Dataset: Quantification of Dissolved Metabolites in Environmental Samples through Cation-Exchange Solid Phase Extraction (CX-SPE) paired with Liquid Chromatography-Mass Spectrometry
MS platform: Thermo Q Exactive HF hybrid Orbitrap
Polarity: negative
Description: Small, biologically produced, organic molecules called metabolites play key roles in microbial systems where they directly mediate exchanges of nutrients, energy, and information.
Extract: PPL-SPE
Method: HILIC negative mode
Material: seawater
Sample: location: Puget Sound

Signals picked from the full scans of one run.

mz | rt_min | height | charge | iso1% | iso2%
255.100 | 5.55 | 6.4e4 | - | - | -
100.003 | 5.55 | 5.2e4 | - | - | -
108.056 | 5.57 | 3.3e5 | - | - | -
93.008 | 5.57 | 3.3e5 | - | - | -
138.066 | 5.57 | 3.3e5 | - | - | -
107.024 | 5.57 | 3.2e5 | - | - | -
162.067 | 5.57 | 3.2e5 | - | - | -
146.071 | 5.57 | 3.1e5 | - | - | -
144.056 | 5.57 | 3.1e5 | - | - | -
111.055 | 5.57 | 3.0e5 | - | - | -
177.078 | 5.57 | 2.9e5 | - | - | -
189.078 | 5.57 | 2.8e5 | - | - | -
116.024 | 5.57 | 2.8e5 | - | - | -
149.046 | 5.57 | 2.7e5 | - | - | -
96.056 | 5.57 | 2.7e5 | - | - | -
172.062 | 5.57 | 2.7e5 | - | - | -
135.067 | 5.57 | 2.6e5 | - | - | -
173.083 | 5.57 | 2.6e5 | - | - | -
198.078 | 5.57 | 2.5e5 | - | - | -
108.019 | 5.57 | 2.4e5 | - | - | -
134.071 | 5.57 | 2.4e5 | - | - | -
89.013 | 5.57 | 2.4e5 | - | - | -
121.040 | 5.57 | 2.4e5 | - | - | -
162.078 | 5.57 | 2.3e5 | - | - | -
187.062 | 5.57 | 2.2e5 | - | - | -
67.029 | 5.57 | 2.2e5 | - | - | -
97.040 | 5.57 | 2.2e5 | - | - | -
161.082 | 5.57 | 2.1e5 | - | - | -
183.067 | 5.57 | 2.0e5 | - | - | -
119.060 | 5.57 | 2.0e5 | - | - | -
161.046 | 5.57 | 2.0e5 | - | - | -
174.078 | 5.57 | 1.9e5 | - | - | -
202.073 | 5.57 | 1.9e5 | - | - | -
190.073 | 5.57 | 1.9e5 | - | - | -
160.062 | 5.57 | 1.8e5 | - | - | -
185.083 | 5.57 | 1.8e5 | - | - | -
160.051 | 5.57 | 1.7e5 | - | - | -
148.062 | 5.57 | 1.7e5 | - | - | -
216.089 | 5.57 | 1.7e5 | - | - | -
135.055 | 5.57 | 1.7e5 | - | - | -
184.062 | 5.57 | 1.7e5 | - | - | -
158.046 | 5.57 | 1.6e5 | - | - | -
200.094 | 5.57 | 1.6e5 | - | - | -
210.078 | 5.57 | 1.6e5 | - | - | -
174.067 | 5.57 | 1.6e5 | - | - | -
225.089 | 5.57 | 1.6e5 | - | - | -
146.035 | 5.57 | 1.6e5 | - | - | -
158.072 | 5.57 | 1.5e5 | - | - | -
201.077 | 5.57 | 1.4e5 | - | - | -
94.029 | 5.57 | 1.4e5 | - | - | -
152.046 | 5.57 | 1.4e5 | - | - | -
76.987 | 5.57 | 1.3e5 | - | - | -
191.093 | 5.57 | 1.3e5 | - | - | -
203.093 | 5.57 | 1.3e5 | - | - | -
119.024 | 5.57 | 1.3e5 | - | - | -
230.105 | 5.57 | 1.2e5 | - | - | -
204.089 | 5.57 | 1.2e5 | - | - | -
125.035 | 5.57 | 1.2e5 | - | - | -
156.056 | 5.57 | 1.1e5 | - | - | -
164.082 | 5.57 | 1.1e5 | - | - | -
228.089 | 5.57 | 1.0e5 | - | - | -
188.057 | 5.57 | 1.0e5 | - | - | -
115.029 | 5.57 | 1.0e5 | - | - | -
147.030 | 5.57 | 1.0e5 | - | - | -
243.100 | 5.57 | 9.9e4 | - | - | -
169.052 | 5.57 | 9.8e4 | - | - | -
200.057 | 5.57 | 9.6e4 | - | - | -
151.062 | 5.57 | 9.6e4 | - | - | -
239.105 | 5.57 | 9.5e4 | - | - | -
211.074 | 5.57 | 9.4e4 | - | - | -
176.082 | 5.57 | 9.1e4 | - | - | -
187.073 | 5.57 | 9.0e4 | - | - | -
155.035 | 5.57 | 8.9e4 | - | - | -
84.019 | 5.57 | 8.9e4 | - | - | -
176.057 | 5.57 | 8.8e4 | - | - | -
127.050 | 5.57 | 8.7e4 | - | - | -
237.089 | 5.57 | 8.6e4 | - | - | -
135.030 | 5.57 | 8.5e4 | - | - | -
229.084 | 5.57 | 8.5e4 | - | - | -
95.060 | 5.57 | 8.5e4 | - | - | -
117.045 | 5.57 | 8.3e4 | - | - | -
149.083 | 5.57 | 8.1e4 | - | - | -
138.030 | 5.57 | 8.0e4 | - | - | -
122.071 | 5.57 | 7.9e4 | - | - | -
197.082 | 5.57 | 7.6e4 | - | - | -
84.044 | 5.57 | 7.5e4 | - | - | -
179.057 | 5.57 | 7.5e4 | - | - | -
218.105 | 5.57 | 7.5e4 | - | - | -
172.051 | 5.57 | 7.4e4 | - | - | -
191.057 | 5.57 | 7.4e4 | - | - | -
176.094 | 5.57 | 7.2e4 | - | - | -
201.089 | 5.57 | 7.1e4 | - | - | -
241.084 | 5.57 | 7.0e4 | - | - | -
252.100 | 5.57 | 6.9e4 | - | - | -
181.051 | 5.57 | 6.6e4 | - | - | -
137.071 | 5.57 | 6.4e4 | - | - | -
205.073 | 5.57 | 6.4e4 | - | - | -
94.004 | 5.57 | 6.3e4 | - | - | -
151.050 | 5.57 | 6.3e4 | - | - | -
150.030 | 5.57 | 6.3e4 | - | - | -
